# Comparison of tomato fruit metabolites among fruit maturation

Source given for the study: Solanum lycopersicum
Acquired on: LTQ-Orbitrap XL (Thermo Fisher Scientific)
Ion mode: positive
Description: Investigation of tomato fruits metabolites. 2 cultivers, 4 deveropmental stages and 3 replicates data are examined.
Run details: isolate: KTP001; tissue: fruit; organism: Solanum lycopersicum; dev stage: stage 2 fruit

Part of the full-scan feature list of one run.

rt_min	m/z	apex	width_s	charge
23.12	679.262	4.0e4	12	-
23.14	327.026	3.7e4	8	-
23.17	634.395	6.0e4	10	-
23.17	578.067	3.9e4	22	-
23.20	199.311	5.2e4	7	-
23.20	578.191	3.8e4	9	-
23.23	314.139	1.8e5	13	1
23.23	693.277	6.8e4	11	1
23.26	659.271	5.7e4	11	-
23.30	376.233	4.8e4	47	-
23.30	289.165	3.6e4	123	-
23.33	199.307	8.3e4	23	-
23.33	526.293	8.1e4	11	2
23.33	416.352	6.6e4	11	-
23.33	1034.553	6.2e4	9	1
23.36	436.342	4.6e4	51	-
23.39	327.060	4.7e4	21	-
23.39	578.498	3.6e4	13	-
23.45	235.184	7.7e4	26	-
23.48	923.282	6.7e4	11	1
23.48	200.165	3.3e4	37	-
23.55	199.309	6.7e4	24	-
23.55	578.254	3.4e4	13	-
23.58	327.046	6.1e4	15	-
23.58	578.364	3.2e4	9	-
23.61	578.291	4.6e4	28	-
23.64	474.358	2.5e5	11	1
23.64	325.113	1.9e5	11	1
23.64	457.155	1.7e5	11	1
23.64	199.312	6.1e4	15	-
23.64	327.040	5.6e4	9	-
23.64	1110.570	5.1e4	11	1
23.67	569.312	5.0e4	13	-
23.73	638.281	9.0e4	11	1
23.73	1046.553	5.5e4	11	1
23.73	590.405	4.8e4	13	1
23.73	578.318	4.0e4	20	-
23.73	578.266	3.4e4	21	-
23.73	578.420	3.4e4	28	-
23.76	578.278	3.5e4	19	-
23.76	578.389	3.3e4	26	-
23.83	304.158	4.4e4	11	-
23.86	388.175	1.0e5	11	-
23.89	125.986	9.3e4	275	-
23.89	327.065	5.9e4	8	-
23.89	235.175	4.9e4	28	-
23.89	104.071	3.6e4	9	-
23.89	138.091	3.6e4	25	-
23.89	108.044	3.6e4	13	-
23.92	578.111	3.8e4	13	-
23.98	344.149	1.2e5	15	1
23.98	605.293	7.2e4	13	1
24.14	466.265	4.3e4	15	-
24.14	578.439	3.4e4	36	-
24.17	100.112	3.5e4	24	-
24.20	110.060	4.4e4	13	-
24.20	195.123	4.4e4	30	-
24.20	578.353	3.4e4	26	-
24.23	289.071	1.3e5	11	1
24.23	141.959	1.0e5	686	-
24.23	101.060	5.1e4	150	-
24.23	578.506	3.2e4	38	-
24.23	578.527	3.1e4	25	-
24.27	327.043	5.3e4	26	-
24.30	578.494	3.4e4	17	-
24.39	578.418	3.8e4	28	-
24.42	331.205	6.2e4	11	-
24.42	578.399	4.0e4	11	-
24.42	408.259	3.6e4	43	-
24.45	327.045	5.7e4	25	-
24.45	235.174	4.4e4	21	-
24.49	659.271	2.2e5	13	1
24.49	677.282	3.7e4	15	-
24.49	578.106	3.2e4	10	-
24.52	578.186	3.8e4	21	-
24.52	578.317	3.3e4	19	-
24.52	578.142	3.2e4	17	-
24.55	327.057	5.6e4	15	-
24.55	578.209	4.2e4	21	-
24.55	578.290	3.6e4	15	-
24.55	578.170	3.1e4	17	-
24.61	215.128	4.8e4	350	-
24.61	578.093	3.4e4	23	-
24.64	235.184	5.8e4	42	-
24.67	327.052	6.3e4	19	-
24.71	199.311	4.9e4	11	-
24.71	578.451	3.6e4	19	-
24.74	253.143	3.2e4	53	-
24.74	304.212	3.2e4	38	-
24.77	199.314	7.7e4	19	-
24.77	235.177	7.4e4	17	-
24.77	327.057	5.0e4	10	-
24.83	1090.543	1.3e5	9	1
24.83	472.342	7.0e4	9	-
24.87	295.102	1.7e5	13	1
24.87	588.265	9.5e4	9	1
24.87	554.288	7.0e4	11	2
24.87	811.418	5.4e4	38	-
24.87	578.259	3.1e4	17	-
24.90	457.155	8.7e4	13	-
24.90	652.406	8.3e4	9	1
24.90	490.353	5.9e4	9	1
24.93	327.066	4.9e4	8	-
24.93	327.074	3.5e4	17	-
24.96	578.009	3.5e4	22	-
25.05	205.143	6.0e4	18	-
25.05	578.152	3.8e4	11	-
25.08	577.973	3.4e4	43	-
25.12	388.175	2.3e5	14	1
25.12	257.081	5.2e4	13	-
25.12	578.288	4.2e4	9	-
25.12	578.266	3.7e4	19	1
25.15	636.411	1.0e5	14	-
25.18	578.230	3.6e4	24	-
25.20	577.988	3.2e4	22	-
25.23	414.337	1.9e5	10	1
25.23	539.301	1.3e5	10	2
25.23	350.217	4.0e4	93	-
25.26	327.075	4.9e4	7	-
25.26	288.181	4.5e4	12	-
25.26	577.945	4.1e4	14	-
25.26	577.891	4.1e4	19	-
25.26	114.727	3.2e4	10	-
25.29	748.302	4.7e4	14	1
25.32	371.316	7.2e4	836	-
25.35	122.964	3.2e4	23	-
25.38	810.917	2.0e5	25	2
25.38	327.070	7.9e4	10	-
25.38	392.288	6.9e4	130	-
25.38	137.096	5.6e4	28	-
25.38	1101.697	5.4e4	27	-
25.38	818.413	5.3e4	21	1
25.38	1118.723	5.1e4	35	1
25.38	102.128	4.9e4	41	-
25.38	577.766	4.6e4	14	-
25.38	577.749	4.4e4	9	-
25.38	577.815	3.3e4	17	3
25.38	287.149	3.2e4	19	-
25.38	607.320	3.2e4	12	-
25.41	327.077	6.9e4	10	-
25.41	213.112	4.9e4	31	-
25.41	528.330	4.4e4	12	-
25.41	578.000	3.8e4	14	-
25.41	578.026	3.4e4	8	-
25.44	577.986	3.4e4	18	-
25.46	377.507	3.6e4	11	-
25.49	465.756	1.4e5	8	2
25.49	121.396	1.3e5	8	-
25.49	241.071	1.2e5	9	-
25.49	557.774	1.1e5	8	2
25.49	798.464	1.1e5	11	1
25.49	930.506	9.7e4	11	1
25.49	546.783	7.5e4	9	2
25.49	619.208	6.2e4	11	1
25.49	568.304	5.8e4	9	2
25.49	121.507	5.7e4	8	-
25.49	588.759	5.5e4	8	-
25.49	480.762	5.2e4	6	2
25.49	384.730	5.2e4	11	-
25.49	235.175	4.3e4	13	-
25.49	318.709	4.2e4	9	2
25.49	573.743	3.9e4	8	-
25.51	569.312	2.2e5	9	2
25.51	259.081	1.6e5	9	-
25.51	487.166	1.2e5	11	1
25.51	115.039	9.4e4	9	-
25.51	399.735	8.8e4	11	2
25.51	327.065	5.7e4	13	-
25.51	289.092	3.5e4	12	-
25.54	578.056	4.7e4	9	-
25.54	190.065	3.7e4	45	-
25.54	578.039	3.6e4	11	-
25.54	960.516	3.3e4	16	1
25.59	1064.564	2.1e5	11	1
25.59	541.299	1.2e5	13	2
25.59	607.265	7.7e4	74	1
25.59	110.060	4.2e4	23	-
25.59	283.154	3.2e4	141	-
25.59	198.510	3.2e4	8	-
25.62	577.922	4.9e4	13	-
25.62	555.314	4.4e4	16	2
25.62	334.186	4.2e4	38	-
25.62	404.264	3.2e4	40	-
25.65	1063.532	6.3e4	10	-
25.65	1098.570	4.2e4	10	-
25.65	578.065	3.9e4	5	-
25.65	348.202	3.3e4	51	-
25.68	526.293	2.0e5	9	2
25.68	362.217	4.4e4	199	-
25.71	578.221	3.5e4	33	-
25.74	230.175	8.0e4	13	-
25.74	327.087	4.4e4	7	-
25.74	390.249	3.4e4	20	-
25.74	578.274	3.4e4	6	-
25.77	212.164	6.0e4	13	-
25.77	578.205	3.7e4	15	-
25.80	560.306	3.5e4	14	-
25.83	902.511	1.2e5	20	1
25.83	525.269	6.6e4	15	-
25.92	209.117	3.4e4	6	-
25.94	577.799	7.2e4	13	-
25.94	235.175	5.7e4	48	-
25.94	577.914	4.9e4	20	-
25.94	190.072	4.9e4	22	-
25.96	539.301	2.0e5	11	2
25.96	199.315	7.0e4	29	-
25.96	235.177	6.8e4	21	-
25.96	818.914	6.0e4	17	2
25.96	577.972	5.9e4	17	2
25.96	190.057	5.9e4	22	-
25.96	199.318	5.2e4	20	-
25.96	578.160	5.0e4	9	-
25.96	561.315	4.4e4	12	-
25.96	190.034	4.1e4	20	-
25.96	139.112	3.7e4	110	-
25.96	352.846	3.7e4	14	-
25.96	204.087	3.4e4	68	-
25.96	650.390	3.4e4	13	-
25.96	309.988	3.2e4	19	-
25.99	355.727	2.4e5	11	2
25.99	451.759	2.4e5	11	2
25.99	810.917	2.3e5	20	1
25.99	289.706	1.8e5	9	2
25.99	358.172	1.7e5	11	3
25.99	559.756	1.3e5	9	1
25.99	710.448	1.2e5	9	1
25.99	544.740	1.2e5	11	2
25.99	811.418	1.1e5	20	2
25.99	327.086	8.6e4	4	-
25.99	115.174	8.4e4	11	-
25.99	144.601	7.4e4	11	-
25.99	1035.055	6.7e4	4	-
25.99	577.956	6.2e4	13	-
25.99	577.945	5.6e4	18	-
25.99	472.247	4.8e4	24	-
25.99	258.639	4.1e4	11	-
25.99	198.517	3.9e4	22	-
25.99	680.035	3.9e4	27	-
26.01	619.208	2.1e5	11	1
26.01	133.050	1.2e5	9	-
26.01	289.092	1.1e5	14	-
26.01	223.060	9.7e4	11	-
26.01	579.425	7.2e4	9	-
26.01	327.081	6.9e4	11	-
26.01	577.834	5.6e4	9	2
26.01	277.092	5.3e4	8	-
26.01	539.763	4.7e4	7	-
26.01	577.773	3.7e4	21	-
26.01	313.992	3.2e4	15	-
26.03	363.496	1.0e5	13	3
26.03	199.313	1.0e5	17	-
26.03	578.095	8.3e4	11	3
26.03	271.081	8.1e4	11	-
26.03	190.061	7.9e4	17	-
26.03	190.054	7.7e4	18	-
26.03	190.079	7.2e4	17	-
26.03	190.048	7.0e4	20	-
26.03	190.045	6.5e4	20	-
26.03	190.069	6.4e4	20	-
26.03	190.051	6.4e4	20	-
26.03	190.082	6.4e4	17	-
26.03	190.086	6.3e4	18	-
26.03	190.041	6.2e4	20	-
26.03	190.065	5.7e4	24	-
26.03	190.030	5.6e4	17	-
26.03	577.895	5.4e4	18	-
26.03	190.075	5.4e4	22	-
26.03	198.515	5.2e4	16	-
26.03	578.134	5.1e4	15	3
26.03	190.027	5.0e4	18	-
26.03	578.008	5.0e4	4	-
26.03	190.089	4.9e4	24	-
26.03	577.984	4.9e4	20	-
26.03	190.037	4.9e4	24	-
26.03	190.093	4.8e4	20	-
26.03	190.021	4.8e4	17	-
26.03	199.323	4.8e4	11	-
26.03	529.759	4.4e4	9	-
26.03	190.097	4.3e4	20	-
26.03	190.018	4.0e4	17	-
26.03	190.014	3.9e4	18	-
26.03	190.099	3.5e4	22	-
26.03	641.271	3.3e4	27	-
26.03	190.103	3.3e4	18	-
26.03	190.010	3.3e4	18	-
26.03	190.108	3.2e4	18	-
26.05	560.258	7.2e4	11	2
26.05	578.373	6.6e4	12	-
26.05	577.822	5.3e4	8	-
26.05	295.110	5.0e4	10	-
26.05	457.062	4.4e4	27	-
26.05	1118.723	4.1e4	25	-
26.05	577.681	3.4e4	13	-
26.05	457.144	3.3e4	8	-
26.07	1068.072	1.1e5	5	-
26.07	818.412	6.1e4	19	-
26.07	518.783	5.4e4	11	-
26.07	118.506	5.0e4	9	-
26.07	577.812	4.6e4	14	-
26.07	1074.061	4.5e4	7	2
26.07	1101.088	4.1e4	6	-
26.07	560.739	3.4e4	10	-
26.10	118.395	1.1e5	10	-
26.10	560.237	1.0e5	8	-
26.10	536.758	1.0e5	19	2
26.10	903.496	1.0e5	11	1
26.10	561.256	8.2e4	10	-
26.10	577.848	5.7e4	20	-
26.12	327.085	1.2e5	11	-
26.12	271.154	4.5e4	66	-
26.12	555.296	3.9e4	12	-
26.14	636.411	2.0e5	10	1
26.14	1092.559	8.4e4	8	1
26.14	474.358	4.0e4	10	-
26.14	578.122	3.2e4	34	-
26.17	578.227	3.9e4	14	-
26.17	578.163	3.5e4	21	-
26.17	1102.700	3.2e4	27	-
26.17	304.175	3.2e4	213	-
26.20	408.259	3.6e4	50	-
26.20	235.169	3.3e4	37	-
26.23	327.066	6.2e4	12	-
26.23	578.104	3.3e4	15	-
26.28	235.186	4.8e4	51	-
26.28	113.964	4.7e4	181	-
26.28	172.153	4.1e4	90	-
26.28	420.259	3.4e4	34	-
26.28	578.265	3.3e4	44	-
26.31	696.192	9.1e4	15	1
26.31	199.316	6.6e4	20	-
26.34	679.166	7.7e4	13	1
26.34	499.123	6.5e4	11	1
26.34	578.245	3.6e4	16	-
26.47	436.342	4.4e4	77	-
26.53	523.254	1.0e5	15	1
26.56	275.201	6.7e4	13	-
26.59	327.082	5.3e4	6	-
26.59	404.264	3.5e4	58	-
26.66	216.196	1.0e5	13	-
26.66	327.078	7.2e4	19	-
26.66	578.320	3.6e4	9	-
26.66	578.291	3.1e4	9	-
26.69	273.076	1.3e5	15	1
26.69	199.320	7.5e4	8	-
26.69	124.039	3.9e4	45	-
26.72	327.067	4.4e4	19	-
26.75	578.054	4.1e4	22	-
26.78	126.055	8.0e4	37	-
26.78	578.097	3.7e4	39	-
26.81	327.061	4.5e4	11	-
26.84	235.175	5.1e4	26	-
26.84	327.069	4.9e4	11	-
26.84	811.418	4.6e4	72	-
26.84	578.108	4.1e4	42	-
26.84	294.243	3.2e4	13	-
26.87	578.023	4.1e4	6	-
26.96	390.249	3.5e4	91	-
27.00	327.073	6.1e4	28	-
27.00	578.374	3.2e4	22	-
27.06	130.526	3.2e4	41	-
27.12	199.323	7.4e4	40	-
27.12	578.142	3.3e4	24	-
27.18	578.307	4.1e4	55	-
27.21	645.292	2.6e5	11	1
27.21	578.156	4.4e4	13	-
27.21	108.044	3.4e4	49	-
27.24	235.176	6.1e4	13	-
27.24	360.238	3.3e4	37	-
27.27	661.287	8.8e4	13	1
27.31	103.095	1.1e5	2910	-
27.31	578.406	4.9e4	13	-
27.37	578.257	4.2e4	14	-
27.37	327.077	3.9e4	18	-
27.37	274.201	3.3e4	18	-
27.40	523.254	1.5e5	12	1
27.40	558.291	8.8e4	10	1
27.40	348.238	3.6e4	16	-
27.42	541.264	1.2e5	12	1
27.42	275.201	1.2e5	12	1
27.42	316.212	3.7e4	18	-
27.50	273.037	3.8e4	17	-
27.50	207.159	3.6e4	16	-
27.53	327.084	7.1e4	23	-
27.53	190.071	4.6e4	41	-
27.53	578.554	4.4e4	17	-
27.53	190.068	4.3e4	41	-
27.53	578.325	3.5e4	22	-
27.53	190.081	3.5e4	41	-
27.55	569.102	1.4e5	15	1
27.55	273.062	1.2e5	9	-
27.55	273.089	9.9e4	17	-
27.55	274.083	9.1e4	17	-
27.55	235.184	8.2e4	28	-
27.55	273.091	7.6e4	17	-
27.55	357.028	7.0e4	18	1
27.55	184.514	4.5e4	7	-
27.55	190.074	3.9e4	39	-
27.55	578.396	3.8e4	17	-
27.58	147.044	1.1e5	15	-
27.58	199.323	8.0e4	10	-
